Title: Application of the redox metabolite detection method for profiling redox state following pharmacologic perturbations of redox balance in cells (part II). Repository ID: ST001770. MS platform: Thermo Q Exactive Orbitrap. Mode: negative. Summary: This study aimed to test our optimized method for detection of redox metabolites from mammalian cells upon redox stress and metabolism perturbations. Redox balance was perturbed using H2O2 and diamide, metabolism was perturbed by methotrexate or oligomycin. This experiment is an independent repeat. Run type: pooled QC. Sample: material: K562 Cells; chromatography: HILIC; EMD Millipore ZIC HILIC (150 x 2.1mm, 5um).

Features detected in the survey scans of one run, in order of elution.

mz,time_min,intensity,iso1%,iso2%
238.977,10.83,1.1e5,-,-
96.966,10.83,1.1e5,-,-
296.895,10.83,1.0e5,-,-
274.981,10.83,1.0e5,-,-
177.041,10.83,1.0e5,-,-
379.029,10.83,9.3e4,-,-
264.952,10.83,8.9e4,-,-
297.153,10.83,8.3e4,-,-
496.864,10.83,7.9e4,-,-
296.983,10.83,7.7e4,-,-
396.981,10.83,7.2e4,-,-
347.003,10.83,7.1e4,-,-
496.933,10.83,6.6e4,-,-
394.068,10.83,6.5e4,-,-
239.077,10.83,6.5e4,-,-
437.035,10.83,6.4e4,-,-
252.973,10.83,6.3e4,-,-
299.015,10.84,5.2e5,-,-
321.064,10.84,2.0e5,-,-
275.041,10.84,6.4e4,-,-
320.068,10.84,6.2e4,-,-
273.002,10.86,5.8e5,-,-
125.025,10.86,4.9e5,-,-
307.008,10.86,4.7e5,-,-
334.880,10.86,4.4e5,-,-
359.120,10.86,4.2e5,18,-
201.038,10.86,3.7e5,-,-
141.020,10.86,3.5e5,-,-
397.080,10.86,2.9e5,18,-
434.865,10.86,2.7e5,-,-
285.997,10.86,2.6e5,-,-
174.017,10.86,2.4e5,-,-
193.036,10.86,2.1e5,-,-
361.018,10.86,2.1e5,-,-
285.019,10.86,2.0e5,-,-
270.986,10.86,1.9e5,-,-
336.888,10.86,1.8e5,-,-
409.146,10.86,1.8e5,-,-
365.054,10.86,1.6e5,-,-
454.977,10.86,1.6e5,-,-
112.988,10.86,1.6e5,-,-
143.035,10.86,1.4e5,-,-
401.017,10.86,1.4e5,-,-
467.045,10.86,1.3e5,-,-
312.978,10.86,1.2e5,-,-
574.937,10.86,1.2e5,-,-
225.062,10.86,9.2e4,-,-
646.786,10.86,8.5e4,-,-
345.023,10.86,8.3e4,-,-
429.021,10.86,8.2e4,-,-
330.871,10.86,7.7e4,-,-
367.106,10.86,7.4e4,-,-
236.041,10.86,7.2e4,-,-
396.993,10.86,6.2e4,-,-
309.047,10.86,5.9e4,-,-
519.053,10.88,9.5e4,-,-
254.913,10.90,5.6e5,-,-
96.960,10.90,3.6e5,-,-
325.185,10.90,3.2e5,21,-
395.064,10.90,2.8e5,12,-
236.903,10.90,2.2e5,-,-
170.997,10.90,2.1e5,-,-
314.994,10.90,1.6e5,-,-
351.058,10.90,1.5e5,-,-
339.200,10.90,1.2e5,35,-
437.178,10.90,1.0e5,11,-
494.976,10.90,8.4e4,46,-
379.070,10.90,7.7e4,-,-
263.039,10.90,7.6e4,-,-
395.131,10.90,7.5e4,-,-
123.009,10.90,7.5e4,-,-
560.142,10.90,7.0e4,-,-
396.084,10.90,6.6e4,-,-
502.985,10.90,6.4e4,-,-
423.162,10.92,1.3e5,26,-
395.969,10.92,1.2e5,-,-
417.008,10.92,1.1e5,-,-
385.063,10.92,9.2e4,-,-
306.986,10.92,9.2e4,-,-
422.231,10.92,6.8e4,-,-
261.008,10.93,8.8e5,11,5
173.009,10.93,5.8e5,-,-
312.464,10.93,3.3e5,28,-
708.025,10.93,3.1e5,25,-
745.899,10.93,1.6e5,-,-
353.508,10.93,1.5e5,-,-
235.014,10.93,1.4e5,-,-
734.910,10.93,7.3e4,-,-
396.961,10.93,6.5e4,-,-
501.218,10.93,6.2e4,-,-
198.004,10.93,6.1e4,-,-
321.047,10.95,5.9e4,-,-
723.915,10.97,7.7e5,27,23
535.037,10.97,6.1e5,13,-
383.027,10.97,3.4e5,12,-
603.967,10.97,3.2e5,5,-
286.053,10.97,2.0e5,26,-
497.055,10.97,1.7e5,-,-
365.037,10.97,1.4e5,-,-
505.958,10.97,1.4e5,-,-
674.928,10.97,1.3e5,52,-
271.464,10.97,1.2e5,-,-
116.072,10.97,1.1e5,-,-
198.986,10.97,9.6e4,-,-
119.035,10.97,9.2e4,-,-
505.939,10.97,8.1e4,-,-
685.921,10.97,7.0e4,-,-
171.067,10.97,6.2e4,-,-
682.916,10.97,5.9e4,-,-
546.970,10.99,1.1e5,-,-
383.047,10.99,8.3e4,-,-
392.904,11.01,5.3e5,14,16
80.965,11.01,2.9e5,-,-
101.061,11.01,2.2e5,-,-
565.964,11.01,1.8e5,16,-
135.023,11.01,1.7e5,-,-
203.068,11.01,1.7e5,-,-
561.948,11.01,1.7e5,20,-
641.915,11.01,1.6e5,19,-
182.997,11.01,1.5e5,-,-
74.994,11.01,1.5e5,-,-
171.103,11.01,1.4e5,-,-
250.145,11.01,1.2e5,-,-
647.919,11.01,1.2e5,58,-
161.009,11.01,1.0e5,-,-
235.171,11.01,9.9e4,-,-
792.050,11.01,9.7e4,-,-
739.894,11.01,9.4e4,-,-
164.072,11.01,8.7e4,-,-
469.030,11.01,8.3e4,-,-
584.938,11.01,7.5e4,-,-
145.051,11.01,6.9e4,-,-
313.464,11.01,6.5e4,-,-
264.474,11.02,8.9e5,-,-
576.949,11.02,1.9e5,46,-
528.460,11.02,1.3e5,-,-
134.047,11.04,9.8e5,5,-
516.973,11.04,8.7e5,43,-
545.969,11.04,5.7e5,-,-
543.935,11.04,3.3e5,-,-
226.996,11.04,1.6e5,-,-
264.976,11.04,1.3e5,-,-
533.207,11.04,1.3e5,22,-
629.251,11.04,1.2e5,33,-
519.190,11.04,1.1e5,29,-
168.013,11.04,9.1e4,-,-
781.463,11.04,8.7e4,-,-
241.217,11.04,8.1e4,-,-
335.158,11.04,7.6e4,-,-
137.987,11.04,7.5e4,-,-
440.999,11.04,6.8e4,-,-
558.913,11.04,6.7e4,-,-
118.051,11.04,6.5e4,-,-
126.499,11.04,6.4e4,-,-
98.967,11.04,6.0e4,-,-
281.464,11.04,5.9e4,-,-
549.939,11.06,1.5e5,32,-
547.004,11.06,1.2e5,-,-
546.503,11.08,3.7e5,32,-
90.971,11.08,3.6e5,-,-
346.056,11.08,2.2e5,-,-
135.034,11.08,1.9e5,-,-
304.982,11.08,1.9e5,-,-
735.984,11.08,1.4e5,-,-
524.962,11.08,1.3e5,-,-
547.966,11.08,1.0e5,-,-
323.029,11.08,7.7e4,-,-
149.097,11.08,6.3e4,-,-
424.077,11.08,6.2e4,-,-
272.000,11.10,2.4e5,-,-
536.960,11.10,1.3e5,-,-
415.037,11.11,4.1e5,11,-
152.986,11.11,3.9e5,-,-
438.983,11.11,2.9e5,21,-
456.993,11.11,2.7e5,18,-
308.979,11.11,2.7e5,-,-
88.988,11.11,1.9e5,-,-
155.000,11.11,1.3e5,-,-
453.021,11.11,1.0e5,-,-
271.105,11.11,8.2e4,-,-
95.980,11.11,7.7e4,-,-
169.098,11.11,7.2e4,-,-
522.042,11.11,6.2e4,-,-
143.035,11.11,6.2e4,-,-
587.032,11.13,1.5e5,-,-
565.012,11.13,8.9e4,-,-
289.116,11.15,8.9e5,10,-
135.035,11.15,3.1e5,-,-
273.025,11.15,1.4e5,-,-
111.020,11.15,1.0e5,-,-
387.093,11.15,9.0e4,-,-
184.962,11.15,8.9e4,-,-
424.042,11.15,7.9e4,-,-
103.999,11.15,6.6e4,-,-
189.052,11.19,3.8e5,-,-
742.072,11.19,2.2e5,-,-
685.011,11.19,2.2e5,18,-
326.974,11.19,1.7e5,-,-
527.066,11.19,1.3e5,-,-
309.507,11.19,9.4e4,-,-
157.012,11.19,8.0e4,-,-
332.063,11.19,5.8e4,-,-
536.069,11.22,2.6e5,20,-
228.997,11.22,1.7e5,-,-
362.052,11.22,1.4e5,-,-
328.938,11.22,1.4e5,-,-
197.976,11.22,9.6e4,-,-
254.914,11.22,8.9e4,-,-
121.041,11.22,6.2e4,-,-
417.022,11.24,1.3e5,-,-
426.956,11.26,4.7e5,19,11
425.039,11.26,2.4e5,13,-
178.051,11.26,1.7e5,-,-
122.033,11.26,8.7e4,-,-
579.075,11.26,7.6e4,-,-
766.024,11.26,7.0e4,-,-
378.982,11.29,2.0e5,-,-
415.006,11.29,1.1e5,-,-
885.971,11.29,8.3e4,-,-
511.106,11.29,6.1e4,-,-
357.000,11.31,9.5e5,9,6
467.045,11.31,4.7e5,13,-
519.053,11.31,3.8e5,14,-
401.061,11.33,9.7e5,10,3
254.991,11.33,5.9e5,8,-
563.115,11.33,3.9e5,22,-
175.036,11.33,3.4e5,-,-
132.030,11.33,3.1e5,-,-
349.055,11.33,2.8e5,-,-
476.959,11.33,1.5e5,-,-
368.009,11.33,1.3e5,20,-
112.988,11.33,1.0e5,-,-
489.027,11.33,9.1e4,-,-
362.998,11.35,6.6e5,13,4
445.016,11.35,4.2e5,13,-
325.066,11.35,8.3e4,-,-
154.975,11.37,9.1e5,-,-
489.077,11.37,6.0e5,17,6
372.004,11.37,2.8e5,-,-
340.969,11.37,2.8e5,-,-
459.067,11.37,2.1e5,16,-
347.003,11.37,1.1e5,-,-
135.037,11.37,1.1e5,-,-
523.058,11.37,9.9e4,21,-
142.999,11.37,8.9e4,-,-
130.033,11.37,7.6e4,-,-
427.006,11.37,6.8e4,-,-
471.078,11.37,6.3e4,-,-
416.954,11.37,6.2e4,-,-
501.042,11.37,5.9e4,-,-
574.937,11.37,5.8e4,-,-
241.012,11.39,5.9e5,6,-
400.994,11.39,2.2e5,-,-
373.101,11.40,2.9e5,16,-
295.885,11.40,1.3e5,-,-
297.883,11.40,1.1e5,-,-
557.998,11.42,1.1e5,9,-
361.019,11.42,1.0e5,-,-
282.954,11.42,7.1e4,-,-
370.979,11.44,7.4e5,6,4
275.089,11.44,2.9e5,10,-
282.963,11.44,1.9e5,-,-
135.036,11.44,1.2e5,-,-
338.989,11.44,1.1e5,-,-
201.136,11.44,1.0e5,-,-
368.060,11.44,1.0e5,-,-
304.945,11.44,1.0e5,-,-
372.041,11.44,6.1e4,-,-
399.998,11.44,6.1e4,-,-
402.012,11.46,2.8e5,-,-
402.922,11.46,9.7e4,-,-
440.133,11.48,3.8e5,22,-
371.539,11.48,2.9e5,-,-
152.989,11.48,2.6e5,-,-
219.563,11.48,2.6e5,23,-
744.088,11.48,2.6e5,33,-
241.060,11.48,1.8e5,-,-
353.009,11.48,1.3e5,-,-
256.237,11.48,7.4e4,-,-
136.965,11.48,6.6e4,-,-
482.263,11.48,6.4e4,-,-
395.024,11.50,1.7e5,-,-
275.018,11.50,8.7e4,-,-
289.068,11.51,8.6e4,-,-
206.968,11.51,7.5e4,-,-
206.031,11.51,7.5e4,-,-
314.906,11.55,2.9e5,-,-
412.883,11.55,1.3e5,-,-
197.977,11.55,1.1e5,-,-
434.865,11.55,8.8e4,-,-
348.956,11.55,7.1e4,-,-
643.120,11.57,1.9e5,26,20
149.009,11.59,2.4e5,-,-
321.055,11.59,8.0e4,34,-
412.870,11.59,5.9e4,-,-
198.918,11.62,1.4e5,-,-
197.996,11.62,1.2e5,-,-
336.888,11.64,1.2e5,-,-
129.019,11.66,7.3e5,-,-
78.959,11.66,7.2e5,-,-
216.929,11.66,4.0e5,-,-
146.046,11.66,2.2e5,-,-
338.067,11.66,1.2e5,13,-
190.036,11.66,1.0e5,-,-
367.053,11.69,2.5e5,-,-
385.063,11.69,8.2e4,-,-
136.962,11.69,7.3e4,-,-
199.970,11.73,6.0e5,-,-
374.998,11.73,5.2e5,10,-
168.982,11.73,4.0e5,-,-
205.036,11.73,2.0e5,-,-
197.978,11.73,1.4e5,-,-
158.944,11.73,1.2e5,-,-
220.900,11.73,9.4e4,-,-
238.911,11.73,6.0e4,-,-
187.025,11.73,6.0e4,-,-
236.024,11.77,1.6e5,13,-
352.969,11.77,1.4e5,-,-
197.996,11.77,1.4e5,-,-
380.544,11.77,9.2e4,45,-
201.965,11.77,7.2e4,-,-
384.912,11.77,6.9e4,-,-
176.942,11.77,6.2e4,-,-
487.952,11.77,6.1e4,-,-
359.003,11.79,4.0e5,10,1
562.949,11.79,1.5e5,34,13
286.934,11.79,8.1e4,-,-
334.958,11.80,6.2e5,7,3
377.014,11.80,4.1e5,14,5
343.008,11.80,2.1e5,14,-
465.983,11.80,1.8e5,17,-
148.965,11.80,1.0e5,-,-
264.952,11.80,9.2e4,-,-
409.100,11.80,7.7e4,-,-
306.067,11.80,7.2e4,27,-
226.942,11.80,6.9e4,-,-
219.969,11.80,6.4e4,-,-
279.036,11.80,6.0e4,-,-
305.069,11.82,7.1e5,22,-
244.953,11.82,1.0e5,-,-
106.996,11.84,4.7e5,-,-
633.130,11.84,2.6e5,18,12
452.083,11.84,2.1e5,24,-
100.988,11.84,9.5e4,-,-
731.108,11.84,9.1e4,-,-
225.538,11.84,9.1e4,-,-
243.472,11.84,7.8e4,-,-
156.943,11.84,6.0e4,-,-
588.077,11.86,5.5e5,19,7
179.020,11.88,2.2e5,-,-
275.089,11.88,1.5e5,14,-
293.534,11.88,9.9e4,21,-
617.155,11.88,7.6e4,-,-
709.126,11.88,7.6e4,-,-
177.029,11.88,6.1e4,-,-
265.020,11.91,2.3e5,12,-
273.002,11.91,9.8e4,-,-
112.988,11.91,9.7e4,-,-
328.906,11.91,7.1e4,-,-
281.015,11.91,6.3e4,-,-
261.073,11.95,5.9e5,12,-
186.965,11.95,1.6e5,-,-
208.947,11.95,1.1e5,-,-
110.970,11.95,8.7e4,-,-
89.991,11.95,7.2e4,-,-
210.973,11.95,5.9e4,-,-
275.018,11.99,1.0e6,8,2
247.057,11.99,3.2e5,13,-
313.004,11.99,1.4e5,-,-
229.047,11.99,1.2e5,-,-
300.951,11.99,5.8e4,-,-
282.953,12.02,5.0e5,-,-
372.986,12.02,4.3e5,8,-
264.943,12.02,4.0e5,-,-
306.998,12.02,3.6e5,4,-
194.937,12.02,2.7e5,-,-
304.982,12.02,2.2e5,-,-
526.912,12.02,1.5e5,33,18
216.919,12.02,1.4e5,-,-
204.999,12.02,1.4e5,-,-
176.927,12.02,7.8e4,-,-
518.958,12.02,7.5e4,-,-
302.967,12.02,6.4e4,-,-
272.992,12.04,4.3e5,5,4
493.947,12.04,2.0e5,-,-
553.918,12.04,7.0e4,38,-
94.981,12.06,9.2e5,-,-
138.971,12.06,5.8e5,-,-
252.960,12.06,3.0e5,-,-
496.989,12.06,2.3e5,11,-
520.909,12.06,1.9e5,-,-
492.933,12.06,1.8e5,-,-
197.979,12.06,1.5e5,-,-
174.938,12.06,1.4e5,-,-
122.991,12.06,1.2e5,-,-
96.956,12.06,9.8e4,-,-
112.988,12.06,9.5e4,-,-
308.979,12.06,7.5e4,-,-
554.917,12.06,5.9e4,-,-
442.018,12.08,3.4e5,-,-
